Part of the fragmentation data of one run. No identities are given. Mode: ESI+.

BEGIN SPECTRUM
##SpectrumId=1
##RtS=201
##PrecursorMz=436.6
# mz|Abund
98.5|37
107.6|57
109.0|40
111.7|39
115.9|60
128.9|38
172.8|39
174.9|53
182.8|45
216.8|38
216.8|37
224.7|40
229.8|63
231.8|39
238.6|51
255.8|42
260.0|43
268.6|48
276.2|42
296.7|48
299.7|43
301.5|54
303.7|46
305.2|52
315.9|46
327.4|66
355.7|40
361.3|42
372.3|39
378.3|44
387.3|48
397.8|41
408.5|50
408.7|38
433.7|41
436.6|100
END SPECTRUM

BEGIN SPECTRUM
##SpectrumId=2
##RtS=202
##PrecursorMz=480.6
# mz|Abund
74.5|3
119.9|5
120.9|3
129.9|3
135.9|3
182.1|4
183.9|2
185.9|3
194.8|3
222.8|3
225.8|3
228.8|3
229.8|3
232.7|2
251.3|3
263.2|3
291.2|3
302.7|3
303.6|4
322.7|3
326.7|3
335.9|4
353.4|3
355.1|3
379.8|2
385.3|3
386.3|2
390.3|3
396.7|3
397.3|3
414.2|3
415.2|2
457.7|4
475.9|3
478.5|3
480.6|100
END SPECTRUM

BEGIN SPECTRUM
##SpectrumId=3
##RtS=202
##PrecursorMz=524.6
# mz|Abund
59.2|90
123.9|60
128.9|100
200.8|53
204.8|92
208.8|67
210.8|60
212.8|75
218.8|87
229.8|70
255.8|68
268.6|53
281.8|58
283.5|82
288.8|77
302.3|77
304.6|67
326.7|73
352.3|67
359.5|75
359.6|72
367.2|100
367.3|67
393.3|63
403.9|80
410.3|88
415.1|77
421.2|83
428.2|57
429.4|77
433.3|72
437.2|68
451.1|62
501.5|58
522.5|55
524.6|87
END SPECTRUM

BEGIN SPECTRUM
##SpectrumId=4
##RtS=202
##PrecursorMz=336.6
# mz|Abund
100.0|41
115.9|57
119.9|46
122.9|45
129.9|49
130.8|45
144.8|42
160.5|45
184.8|55
202.8|43
203.8|44
204.2|57
204.7|40
205.9|42
239.6|40
239.8|65
240.0|49
248.6|56
263.2|42
264.6|47
266.6|41
274.5|46
276.5|40
283.3|51
283.6|45
293.8|56
294.7|41
305.7|56
306.7|55
311.7|46
312.5|61
313.9|49
333.1|64
334.7|44
336.4|44
336.6|100
END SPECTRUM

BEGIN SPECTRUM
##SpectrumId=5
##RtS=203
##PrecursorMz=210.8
# mz|Abund
79.1|6
88.8|64
104.8|58
106.8|50
107.3|50
109.9|28
120.8|71
120.8|57
133.8|100
135.7|50
136.8|54
140.8|58
142.8|86
172.7|66
172.9|47
175.7|63
176.7|50
176.7|53
177.0|11
179.7|61
END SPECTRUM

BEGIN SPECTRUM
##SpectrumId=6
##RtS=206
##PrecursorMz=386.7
# mz|Abund
51.6|38
83.6|27
113.4|26
119.9|31
120.9|32
126.9|28
138.9|26
139.8|40
154.8|22
154.9|31
158.9|35
177.9|19
178.7|36
199.3|28
204.8|100
205.9|24
225.8|32
236.8|20
248.8|18
254.8|31
257.1|30
260.6|29
290.5|30
298.8|29
306.5|31
308.5|32
310.5|24
319.4|23
320.4|27
330.8|35
334.4|32
335.4|20
340.4|40
347.6|24
358.4|26
360.4|26
END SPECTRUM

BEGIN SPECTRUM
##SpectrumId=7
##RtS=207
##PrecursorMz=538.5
# mz|Abund
114.9|49
127.9|40
139.9|38
150.9|38
202.8|41
216.8|34
238.8|45
255.8|41
297.8|38
298.6|38
307.1|51
312.7|37
321.0|42
323.5|35
348.7|36
350.4|36
367.9|39
375.9|51
379.3|40
382.3|38
383.3|38
386.4|35
394.7|37
394.9|55
398.3|51
410.3|68
423.9|51
427.8|58
431.2|32
432.3|35
448.2|40
450.6|65
455.6|39
464.2|39
485.2|42
538.5|100
END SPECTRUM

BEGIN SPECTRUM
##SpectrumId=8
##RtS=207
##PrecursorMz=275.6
# mz|Abund
53.9|10
55.9|21
64.0|14
75.0|14
82.6|17
100.9|15
109.5|25
118.9|14
133.1|14
134.8|29
162.7|19
189.8|19
191.7|22
194.6|20
194.9|5
196.7|18
198.7|60
199.8|25
201.6|17
205.8|16
209.1|6
216.6|24
217.6|17
234.6|100
234.7|21
241.7|17
256.5|20
272.8|10
273.9|10
END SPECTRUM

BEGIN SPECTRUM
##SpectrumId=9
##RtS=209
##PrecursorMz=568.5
# mz|Abund
119.9|7
148.8|6
174.8|6
182.9|6
212.9|5
226.8|7
262.8|5
276.7|5
307.6|5
323.9|6
327.0|5
354.1|5
375.7|5
379.4|6
381.3|7
390.7|5
390.7|5
397.7|7
424.2|4
440.2|5
446.2|8
454.2|6
454.6|5
478.2|4
478.7|6
491.3|7
494.3|9
514.5|6
526.1|4
536.0|5
536.5|5
556.8|4
566.5|7
566.5|5
568.5|100
568.6|6
END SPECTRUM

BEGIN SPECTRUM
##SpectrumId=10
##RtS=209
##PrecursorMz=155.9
# mz|Abund
88.8|56
97.8|57
113.8|46
115.8|62
116.8|100
117.8|43
118.8|45
131.8|14
133.6|44
133.8|61
134.8|72
134.8|56
136.8|30
137.5|28
139.2|15
142.8|56
143.8|45
147.9|47
152.7|49
END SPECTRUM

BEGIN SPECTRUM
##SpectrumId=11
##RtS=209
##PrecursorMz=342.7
# mz|Abund
50.1|15
108.9|10
129.9|10
130.8|11
141.8|10
143.8|10
149.9|10
154.7|13
166.8|9
212.6|13
215.6|10
231.6|11
240.7|9
250.6|13
252.7|9
263.7|10
279.3|10
280.6|9
282.5|13
284.7|11
305.7|10
311.0|11
311.4|10
311.7|18
312.7|61
312.8|10
313.7|19
314.7|12
322.5|11
324.8|9
325.7|34
326.7|15
327.7|10
330.7|9
342.5|11
342.7|100
END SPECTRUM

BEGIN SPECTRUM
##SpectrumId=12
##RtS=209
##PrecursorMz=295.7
# mz|Abund
45.3|54
115.9|45
126.9|57
129.9|33
134.9|48
135.0|38
141.9|34
148.9|46
157.8|39
159.9|33
168.9|41
182.6|44
182.8|40
188.8|44
192.8|38
193.7|47
208.7|34
212.6|41
213.8|67
214.6|36
221.6|60
236.3|100
236.6|65
239.6|53
241.6|44
241.9|48
249.6|55
251.2|43
259.7|39
260.6|43
266.6|34
269.6|49
270.8|43
272.5|35
285.8|52
295.8|36
END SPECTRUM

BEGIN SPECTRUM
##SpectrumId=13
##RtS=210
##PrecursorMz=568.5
# mz|Abund
102.2|12
149.1|5
164.9|9
181.6|17
216.7|13
229.3|11
246.8|14
248.0|11
275.8|14
285.7|14
332.7|14
338.6|13
370.3|17
370.4|10
376.8|14
387.3|17
388.8|12
395.3|12
395.3|9
420.3|17
428.6|14
437.1|8
439.2|9
445.6|9
458.2|17
480.4|7
505.7|8
509.6|8
517.6|12
524.5|5
530.5|14
541.6|12
542.5|10
548.6|6
549.4|10
568.5|100
END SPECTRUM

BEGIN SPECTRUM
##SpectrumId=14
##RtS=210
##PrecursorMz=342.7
# mz|Abund
81.3|13
110.9|10
135.9|11
184.6|10
192.7|13
196.8|7
200.8|11
204.8|8
212.6|13
242.2|17
249.6|13
251.6|14
255.7|9
261.6|16
263.6|13
270.0|18
271.5|11
284.7|8
293.7|11
295.7|10
297.5|9
298.1|14
305.6|14
307.4|10
307.5|13
310.7|14
311.7|24
312.7|18
312.8|13
313.7|23
320.9|14
325.7|7
327.7|7
328.5|12
335.6|12
342.7|100
END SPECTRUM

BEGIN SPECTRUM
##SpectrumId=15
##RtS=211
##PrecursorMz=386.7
# mz|Abund
75.3|22
77.3|14
115.0|12
127.4|20
139.8|13
147.8|13
177.9|16
186.8|27
194.6|14
202.8|19
202.8|15
204.8|100
205.9|15
214.3|25
216.6|22
232.2|14
238.6|20
250.5|22
255.5|15
270.1|29
272.5|22
277.8|19
281.9|19
294.5|18
297.7|19
298.6|16
300.0|24
305.5|14
309.7|14
311.9|18
318.5|19
332.4|16
334.4|13
336.5|22
364.4|13
365.4|18
END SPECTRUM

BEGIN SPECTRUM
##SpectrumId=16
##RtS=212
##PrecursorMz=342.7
# mz|Abund
49.9|28
154.8|29
176.8|21
184.8|5
195.8|29
202.7|25
205.6|30
208.9|28
254.7|17
258.5|28
272.7|4
275.7|32
280.5|27
290.6|34
294.5|32
299.7|27
304.6|22
305.8|17
309.4|31
310.0|13
311.7|17
312.7|26
323.3|10
325.7|25
331.8|18
342.6|13
342.7|100
END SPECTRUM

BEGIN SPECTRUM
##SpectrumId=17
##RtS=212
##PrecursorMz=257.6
# mz|Abund
55.4|46
76.9|45
98.3|51
102.9|37
109.9|41
111.9|5
116.8|51
119.9|50
129.9|44
130.9|36
134.4|47
134.8|40
145.8|34
156.9|8
164.8|45
187.8|59
198.7|100
200.6|43
213.8|36
216.6|54
218.6|54
236.6|51
236.8|20
238.6|39
242.7|54
252.6|45
253.6|39
END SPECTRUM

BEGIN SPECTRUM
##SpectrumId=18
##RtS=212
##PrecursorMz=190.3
# mz|Abund
57.0|46
95.5|49
97.9|27
106.9|35
107.9|33
109.9|38
110.8|39
116.8|41
122.8|43
123.9|42
149.9|33
152.7|33
157.7|13
158.8|100
164.8|17
187.8|11
END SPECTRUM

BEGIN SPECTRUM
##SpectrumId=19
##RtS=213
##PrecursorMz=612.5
# mz|Abund
105.9|8
196.9|7
199.8|6
204.8|9
268.8|7
271.8|8
287.8|9
293.7|6
297.8|7
299.8|6
326.8|7
346.7|10
359.3|7
361.7|9
388.6|7
394.4|9
419.3|9
423.7|11
426.2|8
430.2|9
430.3|6
449.2|9
455.2|7
457.2|6
496.1|8
519.6|8
531.4|7
540.0|6
552.0|7
573.7|11
589.5|6
597.2|7
600.5|7
609.4|8
612.3|9
612.5|100
END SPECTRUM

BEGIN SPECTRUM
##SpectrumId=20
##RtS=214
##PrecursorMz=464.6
# mz|Abund
79.3|44
102.9|33
119.8|33
171.8|33
184.9|45
185.9|29
190.8|55
213.6|56
225.7|41
230.6|34
236.7|34
239.8|31
240.7|37
250.8|38
257.7|32
272.5|34
284.5|46
285.5|48
292.7|35
294.5|46
300.5|60
302.5|34
316.6|40
328.5|43
329.1|32
332.4|31
337.8|46
344.3|56
368.4|47
370.4|36
371.4|34
388.4|56
402.7|44
411.7|39
428.3|31
464.6|100
END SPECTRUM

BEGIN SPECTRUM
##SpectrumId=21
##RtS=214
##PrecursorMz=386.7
# mz|Abund
48.7|10
117.8|9
121.9|8
124.8|9
135.9|10
136.0|10
157.6|14
172.8|9
177.9|45
187.9|9
196.1|8
199.9|10
203.6|10
204.8|100
205.2|9
205.9|17
217.9|8
218.7|9
222.8|10
232.6|10
260.6|20
262.6|9
263.0|10
264.5|12
271.4|9
275.2|8
290.0|11
291.0|9
300.0|9
300.5|10
303.0|8
312.8|8
314.5|11
350.4|10
359.4|13
365.7|10
END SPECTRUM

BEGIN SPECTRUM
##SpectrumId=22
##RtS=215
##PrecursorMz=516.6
# mz|Abund
114.0|26
128.9|22
131.9|14
158.9|18
204.8|16
212.9|26
213.8|17
214.8|37
216.9|14
222.8|16
230.8|17
248.4|23
268.8|21
285.8|100
286.8|18
293.5|15
303.8|21
320.4|17
323.7|17
336.6|21
340.1|17
359.4|20
359.8|17
364.1|23
374.4|17
381.4|27
384.7|14
390.8|16
403.9|15
433.2|21
442.2|19
476.2|14
480.7|17
501.5|18
514.8|16
516.6|23
END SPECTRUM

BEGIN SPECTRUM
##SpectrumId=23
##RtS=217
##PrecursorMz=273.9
# mz|Abund
47.5|38
51.9|30
53.5|29
80.4|30
138.9|23
140.2|27
142.3|33
148.8|33
181.7|26
195.1|27
198.7|62
204.8|32
209.2|15
210.6|28
212.8|20
215.1|31
216.6|39
231.0|22
234.5|30
234.6|100
235.6|30
242.6|35
243.7|24
249.1|30
252.6|36
255.9|25
273.9|21
END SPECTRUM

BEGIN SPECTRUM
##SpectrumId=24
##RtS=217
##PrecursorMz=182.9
# mz|Abund
45.1|31
78.9|27
79.0|35
87.0|16
88.8|38
97.9|34
102.8|38
106.8|46
116.8|44
124.8|100
133.8|75
134.8|39
136.1|12
138.8|42
139.9|31
142.8|57
143.3|49
143.8|40
146.2|49
148.7|36
151.8|38
156.7|40
174.7|36
END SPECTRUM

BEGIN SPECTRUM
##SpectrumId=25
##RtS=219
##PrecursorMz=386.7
# mz|Abund
52.2|6
58.5|6
65.6|6
67.1|5
120.9|5
126.8|7
127.2|6
128.0|5
133.2|6
143.9|5
144.8|5
146.4|7
149.5|7
149.6|6
177.9|30
177.9|5
178.9|6
181.6|6
197.1|5
204.8|6
204.8|100
205.8|20
206.8|8
219.7|7
222.1|5
228.8|5
253.7|5
261.5|8
285.0|6
297.6|7
306.5|6
319.7|5
327.4|6
329.4|7
334.4|4
338.4|7
END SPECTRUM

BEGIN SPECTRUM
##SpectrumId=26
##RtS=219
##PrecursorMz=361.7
# mz|Abund
47.4|58
126.4|59
134.9|62
170.8|43
184.7|58
194.8|59
203.3|51
203.8|39
204.8|42
225.8|45
232.8|53
252.3|47
254.5|42
254.6|54
261.1|47
266.8|51
281.7|38
284.7|53
298.2|50
300.0|53
310.2|52
311.6|52
311.9|49
315.6|40
316.2|39
318.5|49
328.5|41
329.6|60
334.2|41
335.2|49
338.4|41
358.7|58
359.6|40
359.7|64
361.7|100
361.8|55
END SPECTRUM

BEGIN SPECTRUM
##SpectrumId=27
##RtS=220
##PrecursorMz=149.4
# mz|Abund
81.2|8
115.8|31
116.8|32
124.8|13
129.8|13
130.4|36
131.8|20
133.8|37
134.8|100
137.8|6
138.7|28
END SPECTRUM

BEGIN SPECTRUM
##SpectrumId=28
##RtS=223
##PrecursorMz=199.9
# mz|Abund
46.3|37
70.0|17
77.2|21
120.8|51
122.8|40
123.1|28
127.2|29
131.4|23
134.8|21
138.8|72
142.8|21
144.1|19
153.8|24
156.7|100
156.8|82
157.7|24
159.0|8
159.1|9
159.1|8
161.9|21
162.8|24
174.7|46
174.8|24
176.7|58
178.8|15
187.9|9
END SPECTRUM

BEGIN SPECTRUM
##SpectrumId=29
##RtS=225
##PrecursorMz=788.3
# mz|Abund
165.4|13
282.9|8
309.2|50
323.7|23
330.7|11
367.6|29
454.2|28
555.0|25
580.0|29
615.2|26
619.8|44
640.8|49
641.5|31
655.0|24
657.7|24
672.0|32
687.7|26
703.8|32
784.3|22
788.3|100
788.4|34
END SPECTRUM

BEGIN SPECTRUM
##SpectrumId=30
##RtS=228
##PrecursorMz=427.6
# mz|Abund
74.3|8
123.9|9
140.9|8
144.4|8
151.9|6
155.9|7
171.8|9
176.9|6
213.8|7
292.1|9
301.5|6
304.7|9
310.5|8
314.7|9
322.5|7
338.6|11
345.1|8
346.5|7
348.9|6
356.0|8
370.8|6
373.9|7
374.8|7
378.8|6
385.2|8
385.3|8
394.6|6
402.7|8
406.4|6
411.7|6
415.6|7
424.6|6
425.1|6
425.6|8
427.5|7
427.6|100
END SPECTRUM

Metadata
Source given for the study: Bryozoans and Tunicates
Acquired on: maXis
Study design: Benthic interaction samples (mostly bryozoans and tunicates) were collected from ARMS plates in Moorea.
Preparation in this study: Extracted with ethyl acetate and methanol; UPLC-MS/MS on a Bruker maXis qTOF.
Run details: extract: ethyl acetate and methanol; setting: ARMS plates, Moorea, Pacific Ocean; method: UPLC-MS/MS qTOF maXis
Title: Moorea Interactions 2014 UPLC-MS/MS qTOF Maxis
Repository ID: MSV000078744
